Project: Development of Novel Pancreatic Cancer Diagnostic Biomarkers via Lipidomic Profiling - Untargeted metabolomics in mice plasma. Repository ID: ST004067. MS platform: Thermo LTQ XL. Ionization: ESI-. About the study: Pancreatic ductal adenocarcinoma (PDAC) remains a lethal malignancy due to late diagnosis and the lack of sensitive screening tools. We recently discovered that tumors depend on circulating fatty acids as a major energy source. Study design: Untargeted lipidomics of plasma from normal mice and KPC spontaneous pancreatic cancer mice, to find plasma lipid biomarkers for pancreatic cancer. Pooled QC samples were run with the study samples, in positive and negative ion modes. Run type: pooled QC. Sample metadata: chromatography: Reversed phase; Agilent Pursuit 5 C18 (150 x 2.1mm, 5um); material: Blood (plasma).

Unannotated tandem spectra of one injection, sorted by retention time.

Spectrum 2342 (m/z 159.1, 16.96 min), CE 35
m/z | 145.0 | 140.9 | 116.0 | 114.9 | 114.2 | 113.0 | 98.9 | 89.2 | 86.8 | 59.0
I | 14 | 89 | 53 | 56 | 37 | 100 | 16 | 20 | 76 | 31

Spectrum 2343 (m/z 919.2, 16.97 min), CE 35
m/z | 873.5 | 860.1 | 858.9 | 857.5 | 850.9 | 850.0 | 783.0 | 782.3 | 714.4 | 647.0
I | 26 | 49 | 38 | 28 | 63 | 38 | 79 | 100 | 45 | 36

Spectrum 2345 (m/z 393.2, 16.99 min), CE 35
m/z | 377.7 | 352.4 | 351.3 | 350.4 | 349.4 | 335.4 | 328.5 | 327.4 | 326.1 | 323.4
I | 6 | 6 | 29 | 12 | 12 | 8 | 17 | 100 | 13 | 5

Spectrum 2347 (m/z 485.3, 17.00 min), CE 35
m/z | 470.5 | 469.4 | 456.6 | 417.5 | 416.8 | 393.8 | 349.1 | 281.4 | 280.4 | 173.1
I | 32 | 100 | 24 | 65 | 46 | 33 | 34 | 37 | 78 | 28

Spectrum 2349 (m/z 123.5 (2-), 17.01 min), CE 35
m/z | 123.2 | 80.0 | 78.8
I | 59 | 82 | 100

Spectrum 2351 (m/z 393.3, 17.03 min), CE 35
m/z | 378.4 | 351.4 | 350.4 | 349.6 | 335.6 | 328.2 | 327.3 | 326.2 | 323.4 | 294.4
I | 6 | 9 | 9 | 9 | 10 | 13 | 100 | 32 | 9 | 4

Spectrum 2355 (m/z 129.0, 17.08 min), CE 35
m/z | 101.0 | 99.9 | 96.8 | 86.0 | 84.9 | 84.0 | 70.9 | 61.9
I | 12 | 15 | 21 | 36 | 100 | 32 | 55 | 48

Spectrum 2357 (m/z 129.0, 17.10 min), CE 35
m/z | 84.9 | 83.6 | 72.7 | 56.9
I | 43 | 100 | 9 | 41

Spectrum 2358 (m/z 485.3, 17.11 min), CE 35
m/z | 470.7 | 469.4 | 430.6 | 429.5 | 421.6 | 417.3 | 416.1 | 349.1 | 307.0 | 280.2
I | 100 | 84 | 44 | 34 | 96 | 76 | 44 | 35 | 53 | 58

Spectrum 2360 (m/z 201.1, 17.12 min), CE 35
m/z | 183.0 | 173.0 | 158.3 | 157.2 | 155.2 | 143.1 | 140.8 | 133.0 | 129.0 | 125.0
I | 71 | 100 | 33 | 65 | 59 | 23 | 33 | 89 | 45 | 45

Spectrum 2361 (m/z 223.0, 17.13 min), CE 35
m/z | 205.3 | 195.0 | 191.2 | 183.2 | 181.3 | 179.1 | 177.9 | 155.0 | 151.1 | 139.1
I | 14 | 22 | 11 | 12 | 9 | 41 | 13 | 100 | 20 | 38

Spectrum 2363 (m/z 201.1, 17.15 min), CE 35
m/z | 182.8 | 173.0 | 159.1 | 157.1 | 156.1 | 155.0 | 140.9 | 139.1 | 132.9 | 58.9
I | 15 | 25 | 28 | 93 | 35 | 100 | 18 | 22 | 40 | 18

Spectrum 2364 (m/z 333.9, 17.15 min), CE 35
m/z | 319.3 | 291.2 | 289.3 | 275.1 | 266.1 | 265.2 | 249.0 | 198.2 | 197.0 | 181.2
I | 31 | 32 | 42 | 23 | 100 | 60 | 89 | 52 | 86 | 30

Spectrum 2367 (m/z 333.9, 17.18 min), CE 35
m/z | 291.0 | 289.1 | 287.5 | 274.0 | 266.1 | 265.1 | 249.1 | 221.0 | 197.9 | 196.9
I | 15 | 61 | 30 | 17 | 100 | 89 | 43 | 18 | 37 | 58

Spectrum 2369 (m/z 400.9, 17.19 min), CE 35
m/z | 373.3 | 354.5 | 333.0 | 331.4 | 316.9 | 265.0 | 264.3 | 221.0 | 187.2 | 175.0
I | 12 | 12 | 100 | 26 | 10 | 55 | 10 | 15 | 16 | 10

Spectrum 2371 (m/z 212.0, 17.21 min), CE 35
m/z | 196.7 | 193.1 | 185.1 | 183.0 | 169.0 | 167.0 | 151.1 | 145.2 | 143.1 | 79.8
I | 15 | 15 | 17 | 32 | 100 | 12 | 12 | 16 | 41 | 11

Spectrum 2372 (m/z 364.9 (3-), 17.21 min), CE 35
m/z | 347.6 | 322.5 | 321.4 | 319.4 | 316.3 | 297.1 | 296.2 | 293.5 | 253.3 | 239.0
I | 7 | 21 | 49 | 17 | 4 | 100 | 23 | 4 | 10 | 5

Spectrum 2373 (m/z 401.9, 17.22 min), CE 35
m/z | 373.2 | 357.4 | 345.4 | 341.3 | 334.0 | 333.0 | 316.8 | 265.9 | 264.9 | 129.0
I | 18 | 13 | 11 | 36 | 14 | 100 | 19 | 34 | 26 | 14

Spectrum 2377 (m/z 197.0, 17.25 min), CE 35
m/z | 183.1 | 171.0 | 169.2 | 167.1 | 155.0 | 153.1 | 139.0 | 131.1 | 129.9 | 128.9
I | 18 | 42 | 11 | 10 | 33 | 28 | 53 | 12 | 100 | 46

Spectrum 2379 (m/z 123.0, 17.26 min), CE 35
m/z | 61.9
I | 100

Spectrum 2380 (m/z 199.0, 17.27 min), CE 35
m/z | 181.2 | 170.8 | 167.0 | 155.1 | 141.0 | 139.1 | 131.0 | 129.9 | 129.1 | 126.9
I | 12 | 100 | 14 | 63 | 19 | 11 | 72 | 96 | 30 | 66

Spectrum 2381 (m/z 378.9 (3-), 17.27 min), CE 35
m/z | 335.5 | 333.3 | 329.4 | 311.4 | 310.8 | 305.2 | 283.6 | 259.3 | 242.9 | 175.0
I | 44 | 34 | 14 | 32 | 100 | 10 | 14 | 14 | 71 | 16

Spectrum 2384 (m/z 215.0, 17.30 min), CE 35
m/z | 215.1 | 188.0 | 186.1 | 172.2 | 171.2 | 169.1 | 157.9 | 157.3 | 152.8 | 146.9
I | 30 | 18 | 17 | 14 | 31 | 18 | 23 | 13 | 14 | 100

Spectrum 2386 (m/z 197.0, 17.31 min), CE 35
m/z | 179.1 | 167.1 | 166.0 | 153.2 | 151.9 | 150.0 | 139.0 | 128.9 | 123.8 | 110.8
I | 5 | 5 | 5 | 15 | 6 | 7 | 17 | 100 | 12 | 6

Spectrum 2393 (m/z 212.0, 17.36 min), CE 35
m/z | 185.1 | 179.2 | 169.1 | 168.0 | 167.1 | 164.0 | 154.3 | 144.0 | 142.9 | 102.9
I | 42 | 12 | 48 | 8 | 100 | 25 | 7 | 9 | 69 | 10

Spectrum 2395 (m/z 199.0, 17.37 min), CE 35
m/z | 185.0 | 171.0 | 167.0 | 156.0 | 155.1 | 154.5 | 152.9 | 131.0 | 130.0 | 126.9
I | 12 | 48 | 17 | 6 | 39 | 30 | 8 | 22 | 100 | 8

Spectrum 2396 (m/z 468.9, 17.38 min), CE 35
m/z | 441.4 | 423.7 | 406.6 | 401.1 | 385.0 | 333.0 | 330.9 | 317.0 | 196.9 | 180.9
I | 11 | 12 | 13 | 47 | 37 | 100 | 11 | 21 | 23 | 13

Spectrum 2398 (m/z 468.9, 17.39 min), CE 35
m/z | 450.6 | 449.0 | 406.6 | 400.8 | 395.3 | 385.0 | 333.0 | 316.9 | 249.1 | 196.9
I | 13 | 10 | 13 | 100 | 10 | 30 | 99 | 10 | 13 | 12

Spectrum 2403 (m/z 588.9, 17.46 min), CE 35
m/z | 520.8 | 453.0 | 452.3 | 384.9 | 316.8 | 249.0
I | 58 | 100 | 16 | 24 | 34 | 12

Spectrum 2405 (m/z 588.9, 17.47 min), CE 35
m/z | 520.8 | 452.8 | 384.9 | 317.0 | 248.9
I | 36 | 100 | 14 | 28 | 7

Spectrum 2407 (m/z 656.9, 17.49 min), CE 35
m/z | 588.7 | 521.0 | 520.3 | 453.0 | 384.8 | 317.0 | 249.0
I | 51 | 100 | 13 | 29 | 46 | 12 | 8

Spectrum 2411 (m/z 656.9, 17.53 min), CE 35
m/z | 588.9 | 588.2 | 520.8 | 452.9 | 385.0 | 316.8 | 248.9
I | 34 | 7 | 100 | 24 | 39 | 8 | 7

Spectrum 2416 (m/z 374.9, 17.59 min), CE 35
m/z | 357.5 | 306.9 | 238.9 | 170.9
I | 3 | 100 | 100 | 4

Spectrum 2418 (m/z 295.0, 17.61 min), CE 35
m/z | 251.0 | 249.1 | 227.9 | 227.0 | 221.0 | 159.0
I | 6 | 12 | 4 | 100 | 3 | 10

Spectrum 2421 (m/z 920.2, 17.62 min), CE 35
m/z | 852.9 | 850.7 | 784.7 | 783.7 | 782.6 | 715.0 | 714.4 | 648.8 | 646.9 | 579.0
I | 8 | 34 | 15 | 10 | 100 | 24 | 18 | 9 | 39 | 16

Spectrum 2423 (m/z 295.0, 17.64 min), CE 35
m/z | 249.0 | 228.0 | 227.0 | 158.9
I | 7 | 18 | 100 | 13

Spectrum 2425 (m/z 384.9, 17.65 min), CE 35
m/z | 316.9 | 249.0 | 181.0 | 113.0
I | 79 | 100 | 3 | 5

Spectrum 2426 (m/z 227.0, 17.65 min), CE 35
m/z | 160.0 | 158.9
I | 4 | 100

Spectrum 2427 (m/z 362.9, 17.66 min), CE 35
m/z | 317.1 | 295.0 | 293.9 | 227.0 | 158.9
I | 8 | 100 | 4 | 49 | 6

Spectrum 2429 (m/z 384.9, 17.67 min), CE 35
m/z | 316.9 | 248.9 | 181.1 | 112.8
I | 82 | 100 | 4 | 5

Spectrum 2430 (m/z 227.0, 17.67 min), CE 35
m/z | 160.0 | 158.9
I | 9 | 100

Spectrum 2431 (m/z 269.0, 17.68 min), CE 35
m/z | 255.0 | 251.2 | 248.9 | 223.3 | 202.0 | 200.9 | 173.0 | 133.0
I | 4 | 9 | 15 | 5 | 5 | 100 | 11 | 3

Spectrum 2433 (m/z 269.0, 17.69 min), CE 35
m/z | 251.1 | 250.0 | 249.1 | 225.0 | 224.3 | 202.1 | 200.9 | 172.8 | 159.0 | 132.9
I | 5 | 9 | 13 | 4 | 4 | 4 | 100 | 5 | 6 | 5

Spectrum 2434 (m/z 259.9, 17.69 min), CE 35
m/z | 246.9 | 229.2 | 213.0 | 193.0 | 192.0 | 190.9 | 175.0 | 161.0 | 128.8 | 85.1
I | 4 | 8 | 11 | 15 | 85 | 100 | 5 | 4 | 5 | 4

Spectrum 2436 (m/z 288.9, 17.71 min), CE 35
m/z | 271.1 | 245.1 | 244.5 | 242.9 | 221.0 | 219.9 | 174.9 | 160.0 | 159.0 | 147.0
I | 5 | 12 | 5 | 6 | 7 | 8 | 100 | 4 | 6 | 7

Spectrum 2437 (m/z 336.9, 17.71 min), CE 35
m/z | 291.1 | 269.0
I | 5 | 100

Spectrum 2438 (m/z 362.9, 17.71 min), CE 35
m/z | 317.1 | 295.0 | 226.9 | 225.8 | 158.9
I | 4 | 100 | 52 | 6 | 6

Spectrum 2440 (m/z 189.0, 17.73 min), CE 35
m/z | 160.9 | 147.0 | 146.0 | 145.0 | 144.3 | 130.9
I | 14 | 100 | 6 | 30 | 8 | 17

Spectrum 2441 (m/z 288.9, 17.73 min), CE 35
m/z | 271.0 | 246.0 | 245.0 | 174.9 | 159.0
I | 4 | 3 | 18 | 100 | 9

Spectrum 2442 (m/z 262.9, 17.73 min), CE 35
m/z | 244.7 | 234.9 | 230.9 | 219.9 | 219.0 | 218.3 | 148.9 | 132.8
I | 4 | 7 | 4 | 18 | 100 | 4 | 7 | 4

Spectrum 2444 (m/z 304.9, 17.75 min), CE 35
m/z | 277.1 | 174.9 | 147.0
I | 5 | 100 | 4

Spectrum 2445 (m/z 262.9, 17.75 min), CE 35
m/z | 245.0 | 235.0 | 231.0 | 220.0 | 218.9 | 148.9
I | 6 | 4 | 4 | 19 | 100 | 7

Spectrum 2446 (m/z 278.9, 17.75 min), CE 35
m/z | 260.8 | 251.0 | 236.1 | 235.0 | 234.3 | 210.9 | 175.0 | 164.9 | 150.0 | 149.0
I | 4 | 100 | 7 | 17 | 18 | 13 | 11 | 34 | 4 | 30

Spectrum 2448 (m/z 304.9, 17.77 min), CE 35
m/z | 277.0 | 174.8 | 146.9
I | 4 | 100 | 5

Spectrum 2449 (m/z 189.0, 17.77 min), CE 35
m/z | 160.9 | 147.8 | 146.9 | 145.9 | 144.9 | 142.9 | 130.7
I | 12 | 4 | 100 | 4 | 21 | 4 | 13

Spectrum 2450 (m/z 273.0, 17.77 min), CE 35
m/z | 254.9 | 245.0 | 230.1 | 229.0 | 204.2 | 160.0 | 159.0 | 114.9
I | 8 | 10 | 8 | 24 | 4 | 11 | 100 | 4

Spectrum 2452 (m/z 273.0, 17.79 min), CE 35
m/z | 272.9 | 263.0 | 254.9 | 245.0 | 230.1 | 228.9 | 205.0 | 160.0 | 158.9 | 114.9
I | 4 | 3 | 5 | 11 | 6 | 24 | 3 | 17 | 100 | 6

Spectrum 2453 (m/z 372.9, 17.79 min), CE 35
m/z | 306.0 | 305.1
I | 4 | 100

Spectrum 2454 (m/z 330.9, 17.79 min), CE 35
m/z | 264.1 | 263.0 | 235.0
I | 11 | 100 | 4

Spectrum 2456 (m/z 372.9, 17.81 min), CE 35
m/z | 304.9
I | 100

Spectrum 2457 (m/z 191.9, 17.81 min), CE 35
m/z | 180.8 | 173.0 | 164.9 | 163.9 | 150.9 | 150.0 | 149.0 | 147.9 | 146.9 | 61.9
I | 6 | 8 | 7 | 32 | 7 | 5 | 13 | 29 | 100 | 8

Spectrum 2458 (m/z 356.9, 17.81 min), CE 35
m/z | 311.1 | 289.0 | 227.1
I | 4 | 100 | 3

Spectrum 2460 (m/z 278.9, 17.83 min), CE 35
m/z | 264.8 | 251.9 | 250.9 | 236.0 | 235.0 | 174.9 | 164.9 | 148.9
I | 3 | 3 | 100 | 5 | 27 | 8 | 41 | 38

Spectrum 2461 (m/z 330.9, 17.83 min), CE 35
m/z | 303.1 | 264.0 | 262.9 | 235.0
I | 3 | 8 | 100 | 11

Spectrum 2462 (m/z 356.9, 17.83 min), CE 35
m/z | 338.2 | 290.0 | 289.0 | 287.9
I | 4 | 3 | 100 | 6

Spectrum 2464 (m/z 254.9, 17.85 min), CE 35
m/z | 237.1 | 234.9 | 226.8 | 211.0 | 209.9 | 186.9 | 186.1 | 184.9 | 159.9 | 158.9
I | 29 | 25 | 6 | 31 | 19 | 22 | 9 | 8 | 8 | 100

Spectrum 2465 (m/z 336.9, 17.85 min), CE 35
m/z | 291.0 | 280.1 | 270.1 | 268.9
I | 4 | 4 | 4 | 100

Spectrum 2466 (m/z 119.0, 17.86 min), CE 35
m/z | 90.9 | 61.9
I | 32 | 100

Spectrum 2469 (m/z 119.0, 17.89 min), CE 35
m/z | 104.9 | 91.0 | 88.9 | 77.0 | 61.9
I | 29 | 23 | 100 | 97 | 75

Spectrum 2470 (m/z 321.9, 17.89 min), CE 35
m/z | 278.8 | 277.0 | 275.9 | 274.9 | 254.9 | 254.0 | 253.0 | 200.7 | 191.9 | 175.0
I | 40 | 100 | 23 | 21 | 77 | 33 | 64 | 25 | 39 | 22

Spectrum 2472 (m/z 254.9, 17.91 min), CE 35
m/z | 242.1 | 238.2 | 236.8 | 235.1 | 223.1 | 211.9 | 211.0 | 209.8 | 186.9 | 159.0
I | 4 | 12 | 28 | 44 | 5 | 12 | 18 | 13 | 66 | 100

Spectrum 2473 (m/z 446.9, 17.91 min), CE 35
m/z | 427.1 | 417.9 | 400.5 | 379.1 | 378.4 | 362.6 | 310.9 | 290.3 | 242.9 | 175.0
I | 6 | 4 | 7 | 100 | 40 | 8 | 76 | 8 | 24 | 9

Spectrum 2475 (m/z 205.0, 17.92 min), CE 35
m/z | 187.1 | 160.8 | 160.0 | 158.9
I | 4 | 3 | 4 | 100

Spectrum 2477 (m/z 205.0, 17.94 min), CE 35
m/z | 159.8 | 158.9
I | 6 | 100

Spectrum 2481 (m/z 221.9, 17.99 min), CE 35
m/z | 203.1 | 194.7 | 178.9 | 177.0 | 174.9 | 173.0 | 154.9 | 149.1 | 145.8 | 132.8
I | 86 | 65 | 79 | 86 | 100 | 41 | 35 | 72 | 67 | 35

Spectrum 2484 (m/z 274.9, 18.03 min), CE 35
m/z | 256.0 | 246.0 | 243.0 | 231.1 | 230.1 | 228.0 | 207.1 | 206.3 | 187.0 | 139.1
I | 10 | 17 | 31 | 28 | 19 | 12 | 100 | 37 | 13 | 14

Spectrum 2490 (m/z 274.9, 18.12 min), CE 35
m/z | 275.2 | 248.0 | 247.1 | 243.0 | 231.2 | 229.9 | 229.1 | 215.2 | 207.0 | 160.1
I | 14 | 17 | 10 | 29 | 13 | 8 | 16 | 13 | 100 | 7

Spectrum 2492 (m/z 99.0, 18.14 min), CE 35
m/z | 84.9
I | 100

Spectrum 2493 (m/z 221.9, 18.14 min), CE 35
m/z | 195.0 | 192.1 | 184.9 | 178.0 | 177.1 | 174.9 | 154.8 | 152.9 | 146.8 | 145.8
I | 42 | 30 | 30 | 93 | 34 | 41 | 87 | 100 | 33 | 31

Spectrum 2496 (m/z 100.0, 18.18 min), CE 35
m/z | 84.8 | 72.8 | 69.1 | 54.8
I | 57 | 57 | 100 | 63

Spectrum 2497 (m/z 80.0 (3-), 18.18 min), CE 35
m/z | 99.0
I | 100

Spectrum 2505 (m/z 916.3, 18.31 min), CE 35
m/z | 871.8 | 869.8 | 865.3 | 860.0 | 846.8 | 832.5 | 829.5 | 756.8 | 697.3 | 644.5
I | 36 | 85 | 29 | 42 | 93 | 65 | 27 | 100 | 33 | 69

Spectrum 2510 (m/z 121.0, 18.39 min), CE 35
m/z | 121.0 | 100.0 | 77.2 | 61.7
I | 37 | 30 | 100 | 96

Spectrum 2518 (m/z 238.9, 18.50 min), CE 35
m/z | 225.3 | 220.8 | 211.1 | 210.4 | 195.6 | 171.0 | 151.9 | 112.9 | 102.8 | 97.0
I | 4 | 5 | 9 | 5 | 37 | 8 | 6 | 5 | 100 | 4

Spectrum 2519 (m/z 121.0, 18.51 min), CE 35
m/z | 121.1 | 91.0 | 76.9 | 61.8
I | 25 | 10 | 12 | 100

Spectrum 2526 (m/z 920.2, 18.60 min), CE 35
m/z | 901.3 | 895.5 | 850.7 | 834.8 | 816.7 | 784.4 | 782.9 | 715.1 | 647.0 | 580.9
I | 43 | 17 | 48 | 20 | 34 | 16 | 100 | 60 | 16 | 11

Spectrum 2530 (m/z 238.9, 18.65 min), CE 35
m/z | 220.9 | 210.1 | 208.2 | 195.8 | 195.1 | 194.0 | 175.9 | 170.9 | 151.9 | 102.8
I | 6 | 8 | 9 | 27 | 49 | 5 | 5 | 45 | 14 | 100

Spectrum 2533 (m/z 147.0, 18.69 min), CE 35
m/z | 132.9 | 118.9 | 117.8 | 102.8 | 101.9 | 100.9 | 100.2 | 88.9 | 79.0
I | 43 | 50 | 18 | 100 | 20 | 15 | 28 | 9 | 16

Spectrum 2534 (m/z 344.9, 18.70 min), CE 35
m/z | 345.1 | 327.1 | 325.3 | 301.2 | 299.2 | 277.0 | 275.9 | 249.1 | 235.0 | 219.1
I | 9 | 22 | 14 | 8 | 7 | 81 | 16 | 100 | 35 | 14

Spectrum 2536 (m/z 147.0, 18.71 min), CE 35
m/z | 134.7 | 133.0 | 129.2 | 119.0 | 118.0 | 102.9 | 101.8 | 89.1 | 61.9
I | 5 | 61 | 15 | 29 | 5 | 100 | 72 | 17 | 27

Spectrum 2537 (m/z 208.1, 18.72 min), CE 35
m/z | 181.1 | 178.8 | 177.0 | 163.7 | 162.9 | 160.9 | 158.9 | 149.1 | 140.2 | 139.0
I | 7 | 10 | 10 | 15 | 50 | 45 | 8 | 8 | 19 | 100

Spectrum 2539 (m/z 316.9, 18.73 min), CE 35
m/z | 249.0 | 180.9 | 112.9
I | 100 | 15 | 6

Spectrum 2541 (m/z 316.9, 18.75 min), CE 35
m/z | 249.0 | 181.0 | 112.9
I | 100 | 12 | 4

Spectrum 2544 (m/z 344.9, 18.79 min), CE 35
m/z | 326.6 | 313.1 | 277.1 | 264.8 | 250.1 | 249.0 | 234.9 | 231.0 | 216.7 | 209.0
I | 17 | 10 | 53 | 12 | 16 | 100 | 21 | 11 | 18 | 10

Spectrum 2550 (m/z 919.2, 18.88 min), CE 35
m/z | 901.5 | 900.6 | 873.7 | 854.4 | 783.9 | 781.7 | 766.6 | 764.6 | 572.6 | 476.9
I | 39 | 63 | 55 | 44 | 63 | 100 | 75 | 40 | 57 | 44

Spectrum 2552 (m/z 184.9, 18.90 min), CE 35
m/z | 171.1 | 169.9 | 166.9 | 166.0 | 157.0 | 140.9 | 140.0 | 135.9 | 117.1 | 116.1
I | 11 | 10 | 29 | 8 | 89 | 100 | 11 | 27 | 12 | 19

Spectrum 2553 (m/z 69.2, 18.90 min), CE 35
m/z | 69.0
I | 100

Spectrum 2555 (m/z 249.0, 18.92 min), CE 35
m/z | 230.6 | 216.9 | 205.1 | 180.9 | 112.9
I | 5 | 3 | 5 | 31 | 100

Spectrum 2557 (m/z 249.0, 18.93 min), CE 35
m/z | 231.0 | 220.8 | 216.9 | 205.1 | 180.9 | 113.0
I | 8 | 3 | 4 | 3 | 28 | 100

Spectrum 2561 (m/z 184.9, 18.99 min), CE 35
m/z | 184.6 | 171.1 | 167.0 | 156.9 | 141.9 | 140.8 | 139.9 | 125.1 | 117.0 | 99.0
I | 5 | 11 | 9 | 47 | 11 | 100 | 5 | 15 | 25 | 6

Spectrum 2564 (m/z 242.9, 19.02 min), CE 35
m/z | 174.8
I | 100

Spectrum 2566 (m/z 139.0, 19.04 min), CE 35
m/z | 139.1 | 121.1 | 96.7 | 94.9 | 93.6 | 71.0
I | 15 | 5 | 100 | 18 | 6 | 4

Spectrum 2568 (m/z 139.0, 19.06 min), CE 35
m/z | 139.1 | 110.0 | 108.0 | 96.9 | 64.8
I | 55 | 15 | 16 | 100 | 15

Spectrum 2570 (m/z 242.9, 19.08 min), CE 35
m/z | 174.9
I | 100

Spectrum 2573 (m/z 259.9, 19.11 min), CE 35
m/z | 243.0 | 241.1 | 233.1 | 230.0 | 217.1 | 214.7 | 213.0 | 191.9 | 190.9 | 175.0
I | 30 | 24 | 12 | 25 | 14 | 9 | 31 | 100 | 78 | 30

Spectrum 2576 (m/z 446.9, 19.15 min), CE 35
m/z | 409.3 | 405.5 | 401.0 | 399.9 | 378.9 | 310.8 | 242.9
I | 4 | 3 | 5 | 11 | 100 | 77 | 18

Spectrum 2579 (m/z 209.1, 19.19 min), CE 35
m/z | 209.1 | 191.0 | 182.0 | 178.9 | 172.9 | 165.6 | 162.9 | 146.0 | 141.0 | 137.0
I | 23 | 34 | 20 | 25 | 16 | 100 | 84 | 34 | 19 | 21

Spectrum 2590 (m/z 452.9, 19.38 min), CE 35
m/z | 407.1 | 384.8 | 341.1 | 340.2 | 316.8 | 306.1 | 255.6 | 249.0 | 180.8
I | 9 | 66 | 4 | 5 | 100 | 4 | 4 | 24 | 5

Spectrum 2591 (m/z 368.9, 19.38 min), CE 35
m/z | 348.9 | 323.0 | 321.9 | 311.4 | 301.0 | 300.4 | 243.0 | 233.0 | 174.8 | 164.9
I | 10 | 51 | 28 | 15 | 100 | 82 | 70 | 42 | 22 | 11

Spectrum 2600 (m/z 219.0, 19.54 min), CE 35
m/z | 190.9 | 175.1 | 174.0 | 173.0 | 150.8
I | 7 | 4 | 4 | 100 | 5

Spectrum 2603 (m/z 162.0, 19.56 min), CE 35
m/z | 146.9 | 132.9 | 131.0 | 119.0 | 117.7 | 117.0 | 115.0
I | 48 | 100 | 10 | 6 | 3 | 38 | 7

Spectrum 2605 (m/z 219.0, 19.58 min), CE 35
m/z | 190.9 | 174.1 | 172.9 | 150.9
I | 6 | 5 | 100 | 5

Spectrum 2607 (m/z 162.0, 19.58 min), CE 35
m/z | 146.9 | 132.9 | 131.0 | 118.9 | 117.9 | 116.9 | 115.8
I | 32 | 100 | 4 | 21 | 8 | 46 | 6

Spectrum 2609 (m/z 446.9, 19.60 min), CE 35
m/z | 403.2 | 378.9 | 363.1 | 311.6 | 310.7 | 243.0
I | 3 | 100 | 4 | 3 | 62 | 24

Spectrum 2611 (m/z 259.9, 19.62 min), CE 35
m/z | 243.0 | 240.6 | 239.0 | 232.8 | 217.1 | 215.1 | 203.3 | 193.1 | 191.9 | 190.9
I | 19 | 27 | 21 | 20 | 31 | 32 | 10 | 21 | 99 | 100

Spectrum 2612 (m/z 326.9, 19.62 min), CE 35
m/z | 308.9 | 308.0 | 280.0 | 269.3 | 260.1 | 259.0 | 258.0 | 243.0 | 231.0 | 190.9
I | 20 | 6 | 5 | 5 | 7 | 100 | 9 | 10 | 6 | 8

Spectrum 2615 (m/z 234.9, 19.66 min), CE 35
m/z | 234.9 | 216.8 | 207.2 | 193.2 | 191.5 | 188.8 | 175.2 | 166.9 | 166.0 | 145.9
I | 5 | 69 | 11 | 8 | 8 | 13 | 7 | 100 | 12 | 9

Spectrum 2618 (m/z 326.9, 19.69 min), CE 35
m/z | 309.1 | 308.1 | 298.9 | 283.3 | 265.3 | 259.9 | 258.9 | 243.0 | 190.9 | 175.1
I | 28 | 13 | 8 | 11 | 5 | 10 | 100 | 14 | 17 | 6

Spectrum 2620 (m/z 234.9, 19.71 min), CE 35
m/z | 217.0 | 216.0 | 215.2 | 206.4 | 192.0 | 188.9 | 187.8 | 178.1 | 166.8 | 145.8
I | 100 | 10 | 10 | 6 | 5 | 5 | 5 | 7 | 62 | 15

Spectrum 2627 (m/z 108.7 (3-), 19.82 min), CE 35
m/z | 64.9
I | 100

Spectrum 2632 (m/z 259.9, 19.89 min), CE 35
m/z | 244.6 | 242.2 | 227.0 | 215.0 | 199.3 | 192.0 | 190.9 | 176.9 | 175.1 | 129.0
I | 9 | 38 | 8 | 46 | 26 | 100 | 58 | 10 | 26 | 18
